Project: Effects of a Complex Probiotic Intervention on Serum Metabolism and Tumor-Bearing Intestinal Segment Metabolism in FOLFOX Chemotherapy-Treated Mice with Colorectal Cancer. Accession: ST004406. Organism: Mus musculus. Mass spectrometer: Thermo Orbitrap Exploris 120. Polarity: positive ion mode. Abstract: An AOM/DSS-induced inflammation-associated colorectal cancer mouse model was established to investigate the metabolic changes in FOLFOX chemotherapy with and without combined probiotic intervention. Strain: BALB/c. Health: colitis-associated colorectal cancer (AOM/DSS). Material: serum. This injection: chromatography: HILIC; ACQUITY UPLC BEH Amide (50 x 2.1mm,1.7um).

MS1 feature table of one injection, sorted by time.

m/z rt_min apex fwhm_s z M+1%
75.100 1.81 5.8e5 14 - -
75.172 1.81 5.0e5 6 - -
811.601 1.81 5.0e5 9 - -
713.497 1.81 4.9e5 3 - -
646.420 1.81 4.3e5 3 - -
283.173 1.81 4.2e5 3 - -
1152.802 1.81 3.9e5 3 - -
118.746 1.81 3.1e5 3 - -
97.040 1.81 2.6e5 7 - -
661.527 1.82 1.3e6 5 1 47
536.371 1.82 1.0e6 6 1 38
525.426 1.82 1.0e6 3 1 43
1003.709 1.82 9.7e5 3 1 79
827.661 1.82 9.5e5 7 - -
1131.825 1.82 8.5e5 4 1 71
630.446 1.82 8.0e5 4 - -
1129.809 1.82 7.9e5 3 - -
116.415 1.82 6.0e5 4 - -
116.191 1.82 5.4e5 3 - -
131.081 1.82 3.6e5 11 - -
116.527 1.82 3.1e5 3 - -
136.086 1.82 2.7e5 5 - -
162.066 1.82 2.4e5 4 - -
199.180 1.82 2.1e5 5 - -
831.693 1.83 2.8e6 5 1 52
112.050 1.83 2.5e6 3 - -
829.677 1.83 2.3e6 7 1 48
604.431 1.83 1.1e6 4 - -
174.149 1.83 5.0e5 4 - -
130.587 1.83 2.9e5 3 - -
74.060 1.83 2.7e5 5 - -
502.327 1.84 1.7e6 5 - -
999.679 1.84 1.5e6 3 - -
115.968 1.84 1.5e6 3 - -
1127.796 1.84 8.7e5 3 - -
532.338 1.84 7.4e5 4 - -
115.743 1.84 7.4e5 4 - -
602.416 1.84 7.3e5 4 - -
1001.691 1.84 7.1e5 3 - -
647.510 1.84 5.5e5 3 - -
817.678 1.84 5.4e5 5 - -
548.310 1.84 4.3e5 3 - -
130.159 1.84 4.1e5 7 - -
84.044 1.84 3.1e5 5 - -
115.520 1.85 1.9e6 5 3 26
521.291 1.85 1.7e6 4 - -
1061.656 1.85 1.6e6 5 1 98
1052.669 1.85 1.0e6 4 2 67
985.660 1.85 9.9e5 3 - -
1099.767 1.85 8.6e5 3 1 69
130.086 1.85 7.9e5 5 - -
752.462 1.85 7.3e5 5 - -
509.344 1.85 6.4e5 5 - -
279.647 1.85 5.1e5 3 - -
799.987 1.85 5.0e5 3 - -
1104.801 1.85 4.9e5 3 - -
219.076 1.85 4.7e5 6 - -
144.982 1.85 3.0e5 10 - -
1005.686 1.86 2.3e6 3 1 56
112.964 1.86 2.1e6 3 - -
455.187 1.86 2.0e6 3 - -
600.399 1.86 1.4e6 5 1 37
228.098 1.86 1.4e6 5 - -
1045.629 1.86 1.3e6 4 1 83
1026.660 1.86 1.2e6 4 1 101
618.308 1.86 1.0e6 4 - -
184.077 1.86 9.9e5 5 - -
1039.159 1.86 9.4e5 3 1 62
598.387 1.86 9.0e5 5 - -
527.815 1.86 8.9e5 3 - -
1053.626 1.86 8.7e5 3 - -
539.312 1.86 7.5e5 4 - -
113.076 1.86 6.1e5 3 - -
98.975 1.86 5.6e5 7 - -
113.071 1.86 5.3e5 12 - -
185.077 1.86 4.0e5 11 - -
87.055 1.86 3.4e5 5 - -
1013.653 1.87 2.6e6 3 1 88
1021.627 1.87 2.5e6 3 1 68
110.186 1.87 2.5e6 3 - -
566.416 1.87 2.1e6 4 1 29
140.002 1.87 2.1e6 13 - -
997.625 1.87 1.7e6 3 - -
110.298 1.87 1.4e6 3 - -
165.051 1.87 1.1e6 12 - -
596.372 1.87 1.1e6 3 - -
108.055 1.87 9.0e5 15 - -
983.645 1.87 5.2e5 3 - -
478.328 1.88 2.8e6 3 - -
1057.719 1.88 2.4e6 3 1 39
118.186 1.88 2.0e6 5 - -
497.390 1.88 1.9e6 3 - -
592.471 1.88 1.9e6 4 1 33
497.295 1.88 1.6e6 3 - -
795.428 1.88 1.5e6 3 - -
1119.732 1.88 1.5e6 3 - -
745.586 1.88 1.4e6 4 1 51
181.028 1.88 1.4e6 13 - -
118.298 1.88 1.2e6 4 - -
1050.661 1.88 8.9e5 5 2 98
576.399 1.88 8.7e5 3 - -
594.485 1.88 8.0e5 5 - -
124.086 1.88 7.4e5 3 - -
199.999 1.88 5.2e5 11 - -
1105.720 1.89 2.3e6 3 - -
1117.718 1.89 1.9e6 3 - -
771.428 1.89 1.3e6 3 - -
199.001 1.89 1.3e6 13 - -
977.656 1.89 1.2e6 3 - -
115.631 1.89 1.2e6 5 - -
1085.654 1.89 1.1e6 3 - -
158.012 1.89 9.7e5 13 - -
747.599 1.89 9.1e5 4 - -
1049.662 1.89 8.2e5 5 - -
590.383 1.91 1.9e6 3 - -
751.462 1.91 1.5e6 3 - -
560.370 1.91 1.4e6 3 - -
1077.770 1.91 6.7e5 3 - -
136.086 1.91 6.1e5 3 - -
120.964 1.91 5.3e5 3 - -
930.603 1.92 2.5e6 3 - -
116.527 1.92 2.4e6 3 - -
118.746 1.92 2.1e6 3 - -
1059.731 1.92 1.7e6 3 - -
564.440 1.92 1.6e6 3 - -
316.248 1.92 1.0e6 3 - -
705.554 1.93 2.4e6 3 - -
507.365 1.93 2.0e6 3 - -
582.424 1.93 1.2e6 3 - -
1054.688 1.93 1.1e6 3 - -
118.410 1.93 7.4e5 4 - -
100.622 1.94 2.5e6 3 - -
925.519 1.94 2.3e6 3 - -
116.192 1.94 2.2e6 3 - -
104.107 1.94 2.0e6 7 - -
131.094 1.94 1.3e6 4 - -
279.159 1.94 6.5e5 19 - -
454.291 1.95 2.5e6 3 - -
116.079 1.95 2.4e6 3 - -
115.631 1.96 2.5e6 3 - -
113.412 1.96 1.4e6 7 - -
130.086 1.96 1.4e6 4 - -
113.076 1.97 2.1e6 3 - -
124.085 1.97 1.9e6 3 - -
601.516 1.98 2.7e6 3 1 54
1037.654 1.98 2.6e6 6 1 84
497.404 1.98 2.2e6 4 - -
861.548 1.98 2.0e6 4 - -
127.031 1.98 1.6e6 3 - -
1045.624 1.98 1.4e6 3 - -
866.576 1.99 2.7e6 2 - -
110.409 1.99 2.6e6 3 - -
605.550 1.99 2.3e6 3 1 36
1029.626 1.99 1.2e6 3 - -
124.210 1.99 1.2e6 3 - -
97.844 1.99 1.1e6 3 - -
506.325 2.00 1.8e6 2 - -
594.308 2.00 1.4e6 3 - -
515.314 2.00 1.3e6 3 - -
554.390 2.02 2.6e6 4 - -
963.637 2.02 2.4e6 3 1 45
516.305 2.02 1.5e6 3 - -
181.028 2.02 8.5e5 3 - -
987.638 2.02 7.9e5 3 - -
955.578 2.03 2.6e6 2 - -
949.623 2.03 2.3e6 3 1 45
492.308 2.03 1.8e6 3 - -
582.319 2.03 1.7e6 3 - -
137.046 2.03 1.7e6 4 - -
812.542 2.03 1.4e6 5 - -
995.609 2.03 1.2e6 3 - -
416.337 2.03 9.0e5 3 - -
704.577 2.03 8.8e5 5 - -
460.281 2.03 7.7e5 2 - -
377.146 2.03 6.4e5 3 - -
971.607 2.03 6.4e5 3 - -
269.088 2.03 4.6e5 3 - -
88.076 2.03 4.4e5 34 - -
516.249 2.04 2.7e6 3 - -
138.055 2.04 2.4e6 4 - -
490.291 2.04 1.7e6 3 1 24
574.316 2.04 9.8e5 3 1 40
810.600 2.04 5.4e5 6 1 54
784.583 2.04 4.9e5 5 1 45
370.259 2.04 4.1e5 3 - -
538.231 2.04 3.5e5 3 - -
925.519 2.04 3.3e5 4 1 72
921.589 2.04 3.2e5 3 - -
811.669 2.04 2.8e5 3 - -
814.556 2.04 2.6e5 5 - -
598.318 2.04 2.5e5 3 - -
382.258 2.04 2.3e5 3 - -
540.366 2.05 2.7e6 3 1 26
584.371 2.05 1.9e6 3 1 37
492.249 2.05 1.8e6 3 1 23
506.264 2.05 1.6e6 3 - -
786.600 2.05 1.5e6 7 1 53
759.573 2.05 1.1e6 7 - -
466.329 2.05 1.0e6 3 1 29
436.282 2.05 9.2e5 3 - -
